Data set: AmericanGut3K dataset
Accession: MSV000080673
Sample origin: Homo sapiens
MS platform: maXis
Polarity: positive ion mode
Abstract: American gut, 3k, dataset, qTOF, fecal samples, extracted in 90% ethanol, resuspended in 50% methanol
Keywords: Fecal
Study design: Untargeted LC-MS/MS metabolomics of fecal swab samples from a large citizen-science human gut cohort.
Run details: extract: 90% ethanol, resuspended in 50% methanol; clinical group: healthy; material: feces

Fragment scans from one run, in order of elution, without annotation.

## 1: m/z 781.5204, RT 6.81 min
779.513; I=999
781.520; I=102

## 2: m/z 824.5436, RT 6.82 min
255.230; I=38
256.235; I=18
257.239; I=13
595.330; I=31
820.592; I=22
824.543; I=999

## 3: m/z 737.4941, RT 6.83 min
735.487; I=999
737.493; I=111

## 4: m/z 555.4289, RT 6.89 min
89.059; I=28
133.085; I=30
255.231; I=999
256.235; I=180
257.236; I=21
537.399; I=151
538.402; I=51
555.430; I=67

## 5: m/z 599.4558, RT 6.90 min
89.059; I=38
133.086; I=41
255.231; I=999
256.234; I=163
581.426; I=151
582.429; I=54
599.456; I=128

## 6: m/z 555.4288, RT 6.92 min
89.059; I=30
133.085; I=29
255.231; I=999
256.235; I=179
537.400; I=157
538.403; I=53
555.429; I=64

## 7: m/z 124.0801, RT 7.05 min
123.051; I=81
123.103; I=71
124.037; I=160
124.087; I=999

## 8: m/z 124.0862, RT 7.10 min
76.353; I=84
124.085; I=999

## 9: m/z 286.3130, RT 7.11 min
85.106; I=100
108.082; I=81
108.963; I=106
109.097; I=106
251.225; I=58
268.297; I=68
270.004; I=55
284.300; I=58
284.330; I=106
286.310; I=999

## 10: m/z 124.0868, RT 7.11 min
83.058; I=104
124.087; I=999

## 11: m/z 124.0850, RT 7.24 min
118.968; I=45
124.086; I=999

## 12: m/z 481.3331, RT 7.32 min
87.046; I=24
89.059; I=120
95.085; I=31
133.085; I=179
146.094; I=22
177.111; I=125
221.136; I=30
239.238; I=28
283.262; I=999
284.266; I=189

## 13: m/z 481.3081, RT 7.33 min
87.043; I=18
89.060; I=104
133.085; I=129
134.085; I=15
155.098; I=26
177.111; I=58
221.137; I=24
239.235; I=21
283.170; I=12
283.263; I=602
284.266; I=128
285.267; I=16
479.333; I=15
481.307; I=999

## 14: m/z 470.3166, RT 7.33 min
83.085; I=25
85.101; I=22
89.059; I=31
95.083; I=28
133.085; I=49
166.092; I=38
177.111; I=22
188.105; I=31
210.114; I=27
237.215; I=27
239.234; I=61
240.244; I=21
243.154; I=22
283.263; I=999
284.269; I=132
360.212; I=21
377.207; I=21
470.318; I=120

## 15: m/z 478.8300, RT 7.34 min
83.085; I=29
89.059; I=145
97.099; I=21
102.061; I=23
133.085; I=98
171.136; I=35
177.112; I=80
188.098; I=35
221.142; I=38
239.237; I=84
283.175; I=28
283.262; I=999
284.266; I=184
470.315; I=29

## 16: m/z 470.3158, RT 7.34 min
81.070; I=45
83.085; I=37
85.101; I=28
89.059; I=114
95.087; I=27
133.085; I=30
137.131; I=34
144.076; I=22
166.089; I=33
239.236; I=64
254.135; I=23
283.263; I=999
284.265; I=179
333.185; I=23
377.214; I=41
470.317; I=84

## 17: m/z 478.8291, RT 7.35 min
89.060; I=115
97.100; I=28
98.985; I=28
102.067; I=32
124.066; I=24
133.085; I=95
144.078; I=42
171.133; I=30
177.108; I=29
177.121; I=28
199.126; I=30
227.200; I=27
239.238; I=123
240.242; I=27
255.230; I=32
283.261; I=999
284.262; I=154
470.315; I=55

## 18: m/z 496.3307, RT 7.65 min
89.060; I=254
98.984; I=357
124.082; I=143
133.087; I=337
254.142; I=277
255.231; I=226
256.234; I=258
283.264; I=178
299.284; I=135
309.692; I=139
366.329; I=226
437.312; I=135
440.703; I=174
477.381; I=143
493.363; I=135
494.317; I=143
494.564; I=908
496.327; I=999

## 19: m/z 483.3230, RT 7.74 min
86.053; I=26
88.042; I=35
123.120; I=46
150.133; I=31
170.055; I=29
184.179; I=36
195.117; I=29
199.162; I=33
210.108; I=50
219.214; I=55
248.168; I=36
280.764; I=27
361.309; I=58
363.317; I=43
449.106; I=34
471.352; I=34
481.352; I=999
483.326; I=422

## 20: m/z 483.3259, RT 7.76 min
87.043; I=23
89.064; I=28
135.105; I=22
177.112; I=43
177.161; I=37
203.081; I=24
311.287; I=22
344.983; I=34
354.952; I=22
361.215; I=28
361.307; I=30
363.262; I=27
425.317; I=27
480.400; I=22
480.507; I=22
480.540; I=35
481.350; I=999
483.332; I=230

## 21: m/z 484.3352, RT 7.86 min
83.086; I=37
89.062; I=84
95.086; I=48
111.116; I=46
133.084; I=52
171.139; I=59
188.101; I=72
232.132; I=33
269.272; I=31
311.295; I=999
312.299; I=151
351.190; I=43
355.326; I=66
366.192; I=33
396.374; I=36
481.263; I=37
481.352; I=91
482.351; I=89

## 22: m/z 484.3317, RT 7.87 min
81.072; I=25
85.102; I=51
89.060; I=88
91.064; I=29
95.085; I=38
97.103; I=51
131.072; I=26
166.088; I=43
177.109; I=67
192.182; I=29
222.142; I=39
249.260; I=37
267.276; I=46
268.271; I=29
310.930; I=23
311.295; I=999
312.296; I=207
351.202; I=36

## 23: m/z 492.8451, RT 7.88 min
89.059; I=240
95.086; I=24
123.116; I=21
124.079; I=30
133.085; I=194
175.098; I=46
177.113; I=127
199.128; I=21
221.138; I=38
311.294; I=999
312.296; I=179
313.305; I=26

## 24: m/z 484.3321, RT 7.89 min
81.072; I=22
83.084; I=25
89.060; I=74
95.084; I=30
109.101; I=25
133.086; I=42
166.089; I=58
188.102; I=42
210.119; I=48
221.135; I=29
267.269; I=47
268.269; I=28
311.293; I=999
312.297; I=149
313.299; I=30
481.266; I=31

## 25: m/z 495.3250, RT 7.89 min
87.043; I=34
89.060; I=117
111.118; I=22
133.085; I=175
142.092; I=23
151.149; I=22
177.111; I=118
221.138; I=28
265.159; I=21
309.191; I=24
311.294; I=992
312.297; I=158
313.296; I=43
493.348; I=31
495.321; I=999

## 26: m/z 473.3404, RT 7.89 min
89.060; I=237
90.064; I=28
95.086; I=32
109.098; I=27
117.091; I=21
133.085; I=200
177.112; I=104
190.118; I=24
249.251; I=21
267.267; I=23
309.194; I=25
311.294; I=999
312.296; I=199
313.303; I=39
471.331; I=22

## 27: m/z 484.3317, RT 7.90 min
83.086; I=28
85.100; I=29
89.059; I=79
95.086; I=39
111.117; I=22
133.085; I=92
166.089; I=23
177.109; I=61
188.104; I=22
210.116; I=65
267.267; I=51
311.293; I=999
312.297; I=278
313.298; I=31
351.189; I=26
481.345; I=50
482.270; I=34
482.353; I=41

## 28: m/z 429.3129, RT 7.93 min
89.060; I=315
90.065; I=47
95.084; I=40
109.100; I=33
124.081; I=30
124.125; I=40
133.084; I=409
153.124; I=31
177.113; I=121
227.198; I=65
239.170; I=34
249.261; I=37
267.267; I=48
283.165; I=36
311.297; I=999
312.300; I=243
427.283; I=33
427.362; I=31

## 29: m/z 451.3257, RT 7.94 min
89.058; I=249
95.087; I=57
98.982; I=46
101.093; I=59
102.066; I=47
108.086; I=61
109.099; I=54
132.060; I=51
133.086; I=285
177.110; I=134
199.129; I=49
241.187; I=51
311.292; I=999
312.301; I=198
327.208; I=67
362.307; I=51
387.342; I=51
449.420; I=80

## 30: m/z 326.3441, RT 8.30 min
88.076; I=36
89.059; I=46
131.082; I=46
161.108; I=75
191.180; I=60
266.284; I=53
310.317; I=36
324.348; I=28
326.340; I=999

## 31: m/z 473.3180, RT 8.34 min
147.117; I=21
173.035; I=36
249.067; I=466
250.072; I=56
291.310; I=21
305.130; I=429
306.132; I=109
351.323; I=19
361.192; I=827
362.196; I=261
363.198; I=18
364.197; I=20
411.357; I=40
417.254; I=775
418.259; I=181
419.261; I=29
471.335; I=27
473.319; I=999

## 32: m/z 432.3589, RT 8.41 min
81.067; I=107
98.983; I=539
111.955; I=116
150.072; I=99
152.080; I=198
164.082; I=234
167.066; I=110
189.089; I=87
191.106; I=875
192.110; I=141
203.100; I=93
211.019; I=93
267.174; I=90
283.262; I=175
325.296; I=102
326.314; I=138
415.368; I=158
432.357; I=999

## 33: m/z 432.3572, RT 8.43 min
86.107; I=93
95.087; I=103
98.984; I=999
126.089; I=109
137.092; I=99
151.072; I=122
152.081; I=159
162.134; I=96
164.085; I=142
170.068; I=106
177.090; I=103
191.102; I=466
213.004; I=159
220.137; I=116
277.287; I=126
303.027; I=96
325.306; I=182
432.362; I=304

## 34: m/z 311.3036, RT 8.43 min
96.079; I=749
97.067; I=555
110.099; I=971
114.091; I=638
121.101; I=749
163.089; I=944
266.245; I=777
290.874; I=999
309.267; I=832
309.299; I=694

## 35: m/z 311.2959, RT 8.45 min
82.072; I=45
87.043; I=41
97.100; I=87
143.061; I=50
187.145; I=45
268.053; I=39
280.154; I=39
281.135; I=58
311.296; I=999

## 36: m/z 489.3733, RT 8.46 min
89.059; I=36
99.114; I=26
177.108; I=36
239.147; I=60
294.741; I=31
298.154; I=30
309.283; I=26
311.226; I=35
311.295; I=999
312.260; I=37
312.299; I=144
313.298; I=28
321.138; I=32
426.370; I=55
433.331; I=27
471.377; I=25
487.320; I=59
487.368; I=45

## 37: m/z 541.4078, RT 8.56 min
89.058; I=22
95.087; I=25
113.130; I=29
117.092; I=48
133.086; I=23
142.027; I=48
155.023; I=24
173.097; I=30
222.138; I=25
227.202; I=180
239.158; I=24
284.288; I=42
516.987; I=24
524.489; I=24
538.487; I=24
538.524; I=64
539.550; I=58
541.408; I=999

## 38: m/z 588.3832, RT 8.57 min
95.084; I=115
115.111; I=53
117.089; I=139
118.090; I=49
173.152; I=44
175.133; I=160
199.165; I=47
227.201; I=672
228.204; I=140
233.171; I=47
261.251; I=44
345.361; I=67
558.018; I=57
560.335; I=46
585.914; I=64
586.354; I=47
586.411; I=178
588.387; I=999

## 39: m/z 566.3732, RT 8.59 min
89.057; I=38
183.182; I=28
199.130; I=29
199.171; I=51
227.198; I=286
228.198; I=83
255.231; I=124
282.280; I=84
299.278; I=28
299.304; I=27
309.269; I=34
310.312; I=87
311.295; I=60
563.373; I=32
563.475; I=28
563.899; I=51
564.386; I=65
566.374; I=999

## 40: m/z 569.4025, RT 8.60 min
117.090; I=55
121.105; I=38
157.123; I=71
174.093; I=38
221.137; I=48
227.201; I=139
228.205; I=40
255.230; I=123
283.263; I=67
309.276; I=90
311.303; I=46
566.277; I=49
566.374; I=999
566.874; I=919
567.381; I=382
567.505; I=57
567.880; I=125
569.407; I=937

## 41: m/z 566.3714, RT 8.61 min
95.089; I=36
115.079; I=28
137.097; I=26
171.142; I=50
175.136; I=26
183.172; I=44
219.164; I=27
227.200; I=290
228.207; I=45
229.206; I=32
310.303; I=109
311.314; I=44
333.190; I=29
345.706; I=28
563.367; I=77
563.898; I=89
564.440; I=53
566.371; I=999

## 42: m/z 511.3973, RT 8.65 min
256.264; I=82
257.265; I=26
284.296; I=54
508.544; I=999
509.485; I=32
509.550; I=490
511.399; I=681

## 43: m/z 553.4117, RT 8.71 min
81.067; I=35
115.072; I=34
117.089; I=65
146.107; I=39
175.132; I=63
181.192; I=35
227.196; I=40
233.178; I=38
235.151; I=38
261.217; I=34
282.277; I=62
311.294; I=114
359.361; I=35
482.312; I=39
490.444; I=35
550.414; I=40
551.614; I=37
553.407; I=999

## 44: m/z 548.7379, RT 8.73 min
115.079; I=94
117.086; I=119
175.130; I=114
199.169; I=855
200.168; I=196
204.160; I=105
227.201; I=999
228.206; I=137
231.217; I=75
233.175; I=96
283.179; I=75
291.219; I=87
311.293; I=290
312.297; I=139
368.303; I=98
475.110; I=80
489.406; I=75
545.397; I=94

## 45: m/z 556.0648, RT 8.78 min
81.028; I=57
117.091; I=172
124.087; I=38
137.114; I=35
146.110; I=31
175.134; I=148
176.134; I=43
219.210; I=31
233.170; I=48
243.201; I=27
282.253; I=27
291.226; I=66
336.852; I=29
369.249; I=28
373.382; I=44
476.318; I=32
553.408; I=999
554.409; I=427

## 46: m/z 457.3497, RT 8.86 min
97.101; I=66
109.102; I=156
110.101; I=95
127.107; I=75
147.118; I=87
152.152; I=66
155.014; I=78
187.152; I=87
192.184; I=61
199.148; I=95
218.201; I=64
239.152; I=87
255.240; I=87
290.158; I=52
291.115; I=55
327.272; I=69
398.172; I=84
457.347; I=999

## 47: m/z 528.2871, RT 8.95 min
97.099; I=60
109.103; I=105
137.917; I=75
204.025; I=81
212.002; I=66
224.064; I=64
227.203; I=73
233.065; I=109
235.079; I=62
240.160; I=68
242.176; I=66
248.003; I=240
268.034; I=165
288.042; I=999
289.040; I=137
290.035; I=178
508.460; I=81
526.289; I=160

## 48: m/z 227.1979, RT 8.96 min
97.097; I=77
149.958; I=69
181.154; I=83
182.084; I=69
227.200; I=999

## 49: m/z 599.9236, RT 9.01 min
77.978; I=171
81.074; I=176
111.095; I=152
117.089; I=245
124.091; I=171
153.089; I=157
166.096; I=333
175.129; I=367
199.167; I=299
227.199; I=465
228.213; I=279
255.232; I=999
256.232; I=250
301.210; I=152
583.720; I=186
596.444; I=255
597.436; I=338
599.924; I=450

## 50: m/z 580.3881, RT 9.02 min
81.031; I=73
98.986; I=66
117.091; I=138
157.121; I=76
175.135; I=126
186.125; I=141
227.200; I=265
233.174; I=48
255.233; I=134
280.262; I=62
282.278; I=103
299.302; I=96
324.292; I=124
559.468; I=78
577.910; I=53
578.429; I=73
578.537; I=43
580.387; I=999

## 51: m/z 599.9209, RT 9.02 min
95.085; I=370
111.117; I=483
133.086; I=348
145.104; I=370
166.103; I=595
186.127; I=337
199.151; I=415
227.204; I=573
233.178; I=438
255.233; I=483
311.298; I=494
358.366; I=370
559.030; I=404
580.558; I=471
596.523; I=348
596.607; I=348
597.386; I=438
597.433; I=999

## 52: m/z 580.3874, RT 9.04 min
81.032; I=53
81.075; I=41
115.075; I=62
117.088; I=69
200.127; I=29
227.198; I=128
255.231; I=154
282.279; I=56
283.256; I=31
291.212; I=50
308.301; I=33
552.362; I=38
560.481; I=43
564.534; I=47
565.530; I=67
577.915; I=38
578.404; I=41
580.388; I=999

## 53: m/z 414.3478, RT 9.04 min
85.064; I=43
110.961; I=57
111.118; I=47
117.073; I=49
122.071; I=49
123.117; I=77
135.077; I=76
150.064; I=77
151.075; I=689
152.080; I=71
177.094; I=92
181.189; I=49
190.090; I=57
191.108; I=223
205.121; I=77
225.953; I=52
267.149; I=46
414.350; I=999

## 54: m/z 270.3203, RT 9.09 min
81.067; I=581
101.070; I=836
132.829; I=534
138.032; I=395
148.087; I=767
177.057; I=465
178.063; I=465
188.029; I=465
212.005; I=372
232.009; I=999
233.040; I=883
252.032; I=511
254.999; I=651
268.105; I=511

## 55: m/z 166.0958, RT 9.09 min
83.054; I=27
124.087; I=611
125.071; I=37
148.091; I=51
149.068; I=30
166.098; I=999

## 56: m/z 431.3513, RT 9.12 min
98.984; I=999
116.991; I=102
121.066; I=32
151.074; I=62
161.059; I=35
165.055; I=28
165.089; I=220
167.070; I=307
168.073; I=64
191.107; I=39
193.084; I=34
217.122; I=29
235.130; I=28
267.164; I=46
429.279; I=32
429.325; I=79
429.377; I=189
431.354; I=650

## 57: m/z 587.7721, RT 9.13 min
101.069; I=148
115.075; I=229
117.092; I=977
131.071; I=175
175.128; I=999
191.083; I=170
204.157; I=358
233.176; I=766
307.312; I=175
309.225; I=148
311.300; I=282
408.233; I=134
408.300; I=134
537.161; I=148
554.120; I=139
584.458; I=202
585.391; I=327
585.453; I=157

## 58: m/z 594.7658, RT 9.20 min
99.081; I=411
101.093; I=247
108.087; I=117
117.091; I=999
137.109; I=139
175.134; I=294
204.154; I=247
215.147; I=215
227.200; I=174
233.174; I=285
234.179; I=174
282.289; I=187
302.710; I=152
310.310; I=262
311.226; I=161
347.164; I=114
592.414; I=133
592.561; I=111

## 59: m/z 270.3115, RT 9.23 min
85.102; I=35
147.091; I=44
172.090; I=25
202.213; I=26
270.314; I=999

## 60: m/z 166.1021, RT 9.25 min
84.026; I=62
84.042; I=170
120.079; I=62
124.086; I=999

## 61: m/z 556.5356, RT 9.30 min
87.045; I=80
113.115; I=59
123.114; I=84
124.086; I=214
252.269; I=83
270.274; I=133
284.295; I=108
285.299; I=59
312.288; I=60
375.405; I=52
520.509; I=59
521.506; I=57
536.504; I=107
538.513; I=445
539.523; I=80
553.286; I=52
554.453; I=74
556.530; I=999

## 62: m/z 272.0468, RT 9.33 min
99.111; I=44
146.038; I=40
160.082; I=40
168.079; I=36
198.151; I=49
203.050; I=51
212.010; I=36
224.011; I=61
230.144; I=38
232.008; I=44
232.031; I=40
234.053; I=57
252.036; I=46
253.037; I=49
259.022; I=49
270.285; I=207
270.316; I=999
272.046; I=61

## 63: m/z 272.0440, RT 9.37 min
85.099; I=55
110.083; I=37
113.130; I=64
162.009; I=35
168.087; I=38
186.990; I=35
196.055; I=40
197.069; I=37
212.011; I=88
217.065; I=41
222.054; I=85
230.143; I=43
232.016; I=231
237.009; I=49
252.037; I=99
270.279; I=46
270.313; I=999
272.043; I=152

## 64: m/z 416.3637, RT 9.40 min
109.103; I=19
122.073; I=30
123.079; I=40
135.081; I=31
149.093; I=18
150.067; I=210
151.075; I=730
152.081; I=108
159.080; I=37
161.092; I=24
163.075; I=24
164.081; I=33
177.092; I=98
191.109; I=63
192.108; I=18
205.119; I=48
233.165; I=27
416.365; I=999

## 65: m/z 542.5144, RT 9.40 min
168.079; I=115
204.040; I=116
234.013; I=160
235.009; I=102
252.266; I=235
254.246; I=82
270.277; I=614
271.287; I=119
272.044; I=198
273.045; I=228
274.041; I=771
275.044; I=115
524.505; I=999
525.508; I=345
526.519; I=129
540.311; I=113
540.529; I=117
542.517; I=853

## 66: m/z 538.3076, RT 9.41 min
101.069; I=70
167.073; I=73
168.077; I=63
202.044; I=178
203.045; I=78
232.016; I=262
234.010; I=60
244.014; I=90
252.036; I=127
270.283; I=74
272.043; I=822
273.044; I=96
274.043; I=327
282.281; I=171
284.293; I=127
524.503; I=147
536.515; I=84
536.576; I=999

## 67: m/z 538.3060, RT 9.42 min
87.044; I=51
101.071; I=43
167.071; I=54
232.012; I=149
232.032; I=88
234.008; I=43
236.233; I=37
252.028; I=42
272.044; I=453
273.040; I=68
274.039; I=109
282.280; I=106
284.295; I=55
285.296; I=57
300.293; I=56
517.294; I=50
524.497; I=51
536.577; I=999

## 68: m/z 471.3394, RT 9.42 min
95.085; I=60
104.991; I=43
160.073; I=55
191.105; I=62
192.180; I=69
207.080; I=60
238.111; I=84
318.267; I=93
382.330; I=48
411.306; I=105
412.323; I=69
428.383; I=53
429.398; I=57
466.719; I=46
469.201; I=62
469.332; I=50
469.838; I=57
471.339; I=999

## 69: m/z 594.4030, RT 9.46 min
137.138; I=35
143.088; I=26
166.102; I=43
175.147; I=28
177.050; I=33
227.200; I=101
255.228; I=29
265.202; I=43
283.262; I=46
291.216; I=52
291.275; I=32
312.297; I=40
551.480; I=26
573.150; I=36
591.374; I=59
591.927; I=47
592.400; I=31
594.401; I=999

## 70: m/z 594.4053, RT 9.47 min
183.175; I=18
227.198; I=40
279.183; I=17
283.254; I=14
283.295; I=14
305.201; I=16
310.312; I=20
312.317; I=17
347.159; I=13
481.359; I=14
504.607; I=13
591.330; I=15
591.405; I=24
591.491; I=19
591.604; I=20
591.919; I=68
592.416; I=53
594.404; I=999

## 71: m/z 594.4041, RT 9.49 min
137.131; I=25
177.111; I=30
227.202; I=62
232.135; I=22
233.176; I=21
255.230; I=32
283.259; I=70
299.263; I=30
371.218; I=23
391.360; I=22
533.469; I=22
583.424; I=26
584.933; I=24
591.397; I=49
591.445; I=26
591.578; I=28
591.919; I=61
594.407; I=999

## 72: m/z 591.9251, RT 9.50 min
78.113; I=403
117.090; I=330
165.089; I=284
181.997; I=266
229.211; I=284
229.911; I=238
230.928; I=367
251.160; I=284
255.235; I=458
283.261; I=999
310.307; I=605
515.439; I=257
525.421; I=257
588.583; I=559
589.354; I=724
589.431; I=697
589.573; I=348
591.928; I=935

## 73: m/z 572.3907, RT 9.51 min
100.084; I=66
227.200; I=88
228.198; I=65
256.270; I=55
283.263; I=160
293.271; I=55
346.270; I=70
516.520; I=70
527.374; I=65
533.042; I=61
534.524; I=96
551.527; I=98
552.540; I=74
569.301; I=157
569.490; I=96
570.407; I=76
570.536; I=98
572.390; I=999

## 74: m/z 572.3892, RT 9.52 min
266.286; I=100
267.237; I=81
283.261; I=161
284.290; I=98
285.293; I=123
508.621; I=63
522.521; I=68
551.513; I=171
552.526; I=194
553.395; I=71
553.540; I=113
561.122; I=61
569.312; I=88
569.540; I=115
570.310; I=61
570.427; I=76
570.548; I=227
572.391; I=999
